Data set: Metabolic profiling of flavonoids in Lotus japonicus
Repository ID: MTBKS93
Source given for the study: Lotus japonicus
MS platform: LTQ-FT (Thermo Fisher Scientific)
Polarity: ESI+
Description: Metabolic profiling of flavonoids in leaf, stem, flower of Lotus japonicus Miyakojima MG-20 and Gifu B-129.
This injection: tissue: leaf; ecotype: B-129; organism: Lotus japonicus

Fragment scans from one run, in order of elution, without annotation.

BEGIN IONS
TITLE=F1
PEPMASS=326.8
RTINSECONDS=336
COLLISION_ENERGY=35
112.7 999
212.8 59
224.1 36
258.7 56
269.1 62
280.0 35
280.8 199
281.9 119
282.1 80
283.9 70
284.8 42
290.7 39
308.1 144
309.1 40
END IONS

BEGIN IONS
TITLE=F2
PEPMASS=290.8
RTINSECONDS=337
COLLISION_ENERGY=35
122.9 27
206.8 999
END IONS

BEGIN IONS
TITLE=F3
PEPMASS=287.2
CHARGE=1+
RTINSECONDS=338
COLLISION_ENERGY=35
116.6 86
188.9 45
200.7 95
206.5 45
208.7 65
211.5 66
212.8 999
214.8 65
224.4 67
226.9 69
241.0 65
268.5 71
268.7 240
269.6 43
END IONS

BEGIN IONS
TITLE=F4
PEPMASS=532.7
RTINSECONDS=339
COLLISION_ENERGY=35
280.7 47
290.7 27
364.4 36
364.6 38
446.6 27
448.5 999
449.4 25
486.4 41
END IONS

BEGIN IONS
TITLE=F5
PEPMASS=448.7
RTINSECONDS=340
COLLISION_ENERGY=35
196.7 21
206.8 51
280.7 999
290.7 574
364.5 446
402.6 116
END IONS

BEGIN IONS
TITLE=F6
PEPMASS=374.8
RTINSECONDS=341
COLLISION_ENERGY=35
226.7 23
290.7 999
307.8 73
END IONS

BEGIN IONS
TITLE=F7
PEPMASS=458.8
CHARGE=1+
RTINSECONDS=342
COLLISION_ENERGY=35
206.8 124
290.7 999
374.5 235
END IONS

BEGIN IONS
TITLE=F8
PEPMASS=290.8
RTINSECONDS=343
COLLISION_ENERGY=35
122.9 29
206.8 999
207.8 23
END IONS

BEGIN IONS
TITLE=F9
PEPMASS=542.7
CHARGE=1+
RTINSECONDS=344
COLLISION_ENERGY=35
290.7 92
374.5 57
458.5 999
459.4 45
END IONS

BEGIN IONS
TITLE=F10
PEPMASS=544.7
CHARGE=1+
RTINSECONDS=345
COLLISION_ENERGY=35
290.7 47
292.7 88
376.6 88
458.5 141
459.4 141
460.5 999
461.5 55
498.5 31
END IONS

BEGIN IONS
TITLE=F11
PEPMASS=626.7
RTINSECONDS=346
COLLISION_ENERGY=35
458.5 104
542.4 999
543.4 43
END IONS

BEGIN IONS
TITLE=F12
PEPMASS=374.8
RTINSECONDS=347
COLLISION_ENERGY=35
290.6 999
291.6 20
307.8 28
END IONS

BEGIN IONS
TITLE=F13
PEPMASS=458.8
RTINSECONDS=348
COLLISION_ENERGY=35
206.7 102
290.6 999
291.7 31
324.9 458
325.8 64
326.9 265
374.4 182
END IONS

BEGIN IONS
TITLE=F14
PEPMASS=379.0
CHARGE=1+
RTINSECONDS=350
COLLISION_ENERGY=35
208.8 999
209.8 52
247.9 76
294.8 46
309.8 214
310.9 28
311.7 40
311.9 54
END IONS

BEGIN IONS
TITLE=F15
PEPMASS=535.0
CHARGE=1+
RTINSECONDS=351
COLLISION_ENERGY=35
244.9 20
286.8 37
306.8 61
324.8 999
325.8 61
516.8 21
END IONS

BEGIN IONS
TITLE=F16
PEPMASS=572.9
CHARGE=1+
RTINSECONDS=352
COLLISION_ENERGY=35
244.9 31
306.8 51
322.9 25
324.8 388
325.9 27
460.7 21
474.7 96
536.7 284
537.8 39
554.8 999
555.7 115
END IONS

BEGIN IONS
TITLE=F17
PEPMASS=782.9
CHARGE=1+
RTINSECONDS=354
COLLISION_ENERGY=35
535.1 31
554.8 61
572.8 999
573.8 47
END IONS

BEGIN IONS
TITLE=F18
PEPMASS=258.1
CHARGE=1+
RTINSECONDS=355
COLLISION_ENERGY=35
104.0 999
104.9 50
END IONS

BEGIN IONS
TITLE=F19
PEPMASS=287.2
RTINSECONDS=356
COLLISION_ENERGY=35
89.8 23
206.8 58
250.7 106
268.8 999
269.7 59
269.9 82
END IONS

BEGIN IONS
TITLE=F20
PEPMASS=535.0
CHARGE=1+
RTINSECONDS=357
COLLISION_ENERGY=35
286.8 37
306.8 56
324.9 999
325.8 46
399.1 24
498.8 23
516.6 24
516.9 26
END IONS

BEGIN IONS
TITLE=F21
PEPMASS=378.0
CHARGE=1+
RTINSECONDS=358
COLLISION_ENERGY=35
307.9 29
308.9 126
309.9 999
310.9 117
END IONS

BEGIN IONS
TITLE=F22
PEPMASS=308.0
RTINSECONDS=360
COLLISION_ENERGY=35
174.9 161
179.9 43
186.0 43
201.9 367
204.0 159
207.9 109
209.0 110
244.0 999
245.0 234
265.9 577
266.8 87
280.0 995
281.0 139
290.9 55
END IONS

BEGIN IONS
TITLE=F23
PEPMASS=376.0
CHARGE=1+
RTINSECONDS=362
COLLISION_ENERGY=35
307.9 999
308.9 122
END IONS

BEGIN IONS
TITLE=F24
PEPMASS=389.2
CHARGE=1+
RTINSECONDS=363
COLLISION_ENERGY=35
126.9 35
141.0 59
163.0 28
176.9 106
194.9 999
324.8 41
END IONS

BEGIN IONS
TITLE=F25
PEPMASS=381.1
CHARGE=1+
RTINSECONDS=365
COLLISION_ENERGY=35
283.0 35
311.9 999
312.9 166
313.8 111
334.8 65
335.1 77
344.9 33
346.0 35
362.0 490
362.6 55
363.0 113
363.8 246
364.0 296
371.5 31
END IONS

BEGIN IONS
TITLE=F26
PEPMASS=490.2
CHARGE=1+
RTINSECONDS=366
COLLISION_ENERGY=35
147.9 999
296.0 470
297.0 25
313.4 23
313.7 24
392.9 24
427.0 42
442.7 42
443.0 76
443.9 26
470.9 29
END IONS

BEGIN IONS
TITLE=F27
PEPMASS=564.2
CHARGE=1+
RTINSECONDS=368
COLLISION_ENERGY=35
162.8 22
254.9 999
255.9 26
324.7 36
325.0 30
416.1 53
416.8 298
466.0 31
END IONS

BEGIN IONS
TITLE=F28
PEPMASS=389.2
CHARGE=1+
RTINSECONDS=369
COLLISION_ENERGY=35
126.9 59
140.8 68
148.0 36
176.8 55
194.9 999
END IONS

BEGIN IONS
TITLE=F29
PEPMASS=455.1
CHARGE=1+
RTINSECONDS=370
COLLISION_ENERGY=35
195.0 208
231.0 258
248.7 239
293.0 999
305.9 285
306.8 227
324.8 390
357.2 344
357.9 444
382.1 682
388.0 272
393.0 238
417.9 218
436.9 481
END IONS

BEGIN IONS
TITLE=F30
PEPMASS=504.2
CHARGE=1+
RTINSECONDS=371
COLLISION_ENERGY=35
147.9 999
280.9 22
292.9 38
355.7 27
355.9 25
356.9 33
END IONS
